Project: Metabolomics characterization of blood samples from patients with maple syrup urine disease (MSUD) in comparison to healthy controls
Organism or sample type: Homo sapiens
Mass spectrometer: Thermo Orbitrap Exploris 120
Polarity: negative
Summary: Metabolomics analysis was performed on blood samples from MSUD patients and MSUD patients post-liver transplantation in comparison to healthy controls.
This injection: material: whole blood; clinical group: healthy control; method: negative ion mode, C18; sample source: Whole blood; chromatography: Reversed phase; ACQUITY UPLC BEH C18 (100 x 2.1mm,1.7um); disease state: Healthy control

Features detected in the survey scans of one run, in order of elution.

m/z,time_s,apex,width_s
522.425,155,1.1e5,8
805.506,155,7.0e4,2
788.525,155,5.6e5,8
784.477,155,4.1e5,11
856.534,155,3.2e5,14
854.519,155,3.1e5,11
664.381,155,3.0e5,3
949.529,155,2.8e5,4
610.373,155,2.4e5,4
747.517,155,1.9e5,8
669.362,155,1.6e5,2
548.336,155,1.3e5,3
558.333,155,1.3e5,3
417.337,155,1.1e5,4
255.257,155,8.7e4,4
118.036,155,7.6e4,3
592.362,155,6.5e4,4
856.498,155,3.5e5,15
778.597,155,2.6e5,3
477.359,155,8.1e4,2
391.297,155,6.3e4,3
846.550,155,1.7e5,7
804.612,155,9.5e4,2
359.280,155,9.2e4,2
718.430,155,8.9e4,4
654.308,155,7.7e4,4
393.295,155,7.6e4,2
97.168,155,7.1e4,3
662.404,155,6.7e4,4
128.960,155,6.6e4,2
636.388,155,6.5e4,1
877.525,156,1.6e5,4
888.561,156,3.2e5,8
712.492,156,1.6e5,13
282.244,156,1.6e5,3
461.334,156,1.3e5,6
269.212,156,1.3e5,17
562.313,156,9.2e4,3
121.030,156,8.9e4,8
774.493,156,7.6e4,5
558.401,156,7.5e4,3
202.038,156,2.3e5,33
121.016,156,1.3e5,72
161.914,156,7.2e4,9
400.289,156,7.0e4,4
888.525,156,6.9e4,4
351.290,156,5.5e4,4
679.317,156,9.5e4,3
559.293,156,8.2e4,2
594.341,157,5.4e5,4
356.263,157,2.6e5,3
560.336,157,1.6e5,5
857.675,157,1.2e5,14
876.559,157,8.0e4,6
221.958,157,7.2e4,12
103.024,157,5.8e4,2
173.082,157,5.3e4,1
495.406,157,4.4e5,6
902.540,157,4.4e5,7
606.378,157,3.1e5,5
521.421,157,2.0e5,11
451.343,157,8.9e4,2
327.180,157,7.9e4,9
716.570,157,7.0e4,2
223.028,157,6.3e4,3
407.309,157,6.1e4,3
174.955,157,5.7e4,5
505.332,157,1.6e5,4
708.446,157,7.4e4,4
580.362,157,7.2e4,2
311.982,157,6.7e4,3
116.921,157,6.0e4,2
596.526,158,7.6e4,6
862.540,158,6.2e4,9
695.420,158,5.4e4,5
343.285,158,3.2e5,4
347.280,158,2.1e5,4
557.515,158,1.7e5,2
227.015,158,7.9e4,26
353.306,158,7.0e4,5
85.029,158,6.6e4,2
196.025,158,5.5e4,4
903.543,158,1.9e5,6
594.378,158,1.7e5,4
433.333,158,1.3e5,4
635.073,158,1.2e5,3
933.534,158,1.2e5,8
421.369,158,1.1e5,4
646.409,158,1.0e5,4
571.352,158,7.2e4,2
561.489,158,7.0e4,13
171.066,158,6.6e4,4
370.296,158,6.3e4,2
773.516,158,6.2e4,4
872.493,158,3.8e5,9
297.280,158,3.6e5,14
874.544,158,9.9e4,12
787.476,158,9.4e4,7
281.259,158,9.3e4,1
801.512,158,9.2e4,7
816.503,158,9.1e4,8
863.566,158,8.0e4,8
393.294,158,7.5e4,8
235.979,158,7.2e4,4
530.325,158,6.9e4,2
608.393,158,6.8e4,2
745.486,158,5.9e4,2
118.036,158,5.7e4,7
68.002,158,5.5e4,8
703.456,159,3.9e5,7
203.035,159,3.0e5,28
890.575,159,2.3e5,6
658.490,159,2.2e5,6
66.166,159,6.8e4,6
683.101,159,6.0e4,9
173.046,159,6.0e4,7
236.977,159,5.3e4,2
668.393,159,7.7e4,6
566.383,159,6.6e4,2
550.456,159,5.9e4,2
333.280,159,2.1e5,5
901.598,159,1.3e5,4
303.233,159,8.3e4,6
90.028,159,5.5e4,2
359.296,159,3.6e5,3
752.550,159,1.8e5,11
720.498,159,1.7e5,9
407.310,159,8.4e4,8
355.285,159,6.9e4,5
421.299,159,6.3e4,9
85.029,159,6.3e4,7
882.514,160,1.6e5,9
441.395,160,1.4e5,4
381.229,160,5.2e4,1
789.508,160,1.4e5,4
503.411,160,1.2e5,11
451.379,160,1.0e5,9
885.530,160,7.5e4,6
795.551,160,6.8e4,9
89.398,160,5.8e4,8
441.250,160,5.2e4,3
90.955,160,3.1e5,5
449.312,160,1.5e5,30
861.502,160,1.2e5,3
634.409,160,9.8e4,3
409.369,160,8.6e4,6
112.052,160,5.3e4,8
848.528,160,5.2e4,2
483.384,161,7.3e5,4
886.579,161,9.2e4,7
622.409,161,8.0e4,4
849.632,161,7.1e4,11
226.128,161,6.3e4,7
678.604,161,6.2e4,14
341.306,161,5.8e4,4
479.374,161,3.9e5,3
346.177,161,7.2e5,3
91.067,161,1.3e5,10
92.726,161,1.0e5,7
133.031,161,8.9e4,14
490.331,161,7.9e4,2
576.367,161,7.7e4,8
542.370,161,5.6e4,3
845.507,161,5.4e5,3
861.532,161,1.7e5,8
492.362,161,1.1e5,35
280.236,161,6.4e4,4
819.488,161,6.2e4,2
590.383,162,4.0e5,4
821.567,162,2.3e5,12
900.595,162,1.7e5,12
721.501,162,7.1e4,8
822.611,162,6.2e4,6
223.028,162,6.6e4,6
933.725,162,6.3e4,7
165.041,162,2.3e5,2
129.056,162,7.4e4,6
934.538,162,5.5e4,4
311.982,162,5.3e4,5
295.264,162,3.8e5,7
729.472,162,9.5e4,11
880.497,162,6.1e4,8
393.374,163,1.5e5,11
313.079,163,1.1e5,5
298.283,163,8.9e4,10
794.548,163,7.4e4,8
493.390,163,6.3e4,4
857.538,163,1.4e5,17
473.327,163,9.5e4,3
873.698,163,7.0e4,6
596.393,163,5.4e4,5
697.481,163,2.4e5,14
413.306,163,1.5e5,4
255.224,163,7.1e4,8
860.527,164,3.6e5,10
491.360,164,2.9e5,61
397.369,164,2.5e5,3
768.482,164,2.0e5,15
477.395,164,5.6e4,6
370.279,164,3.1e5,4
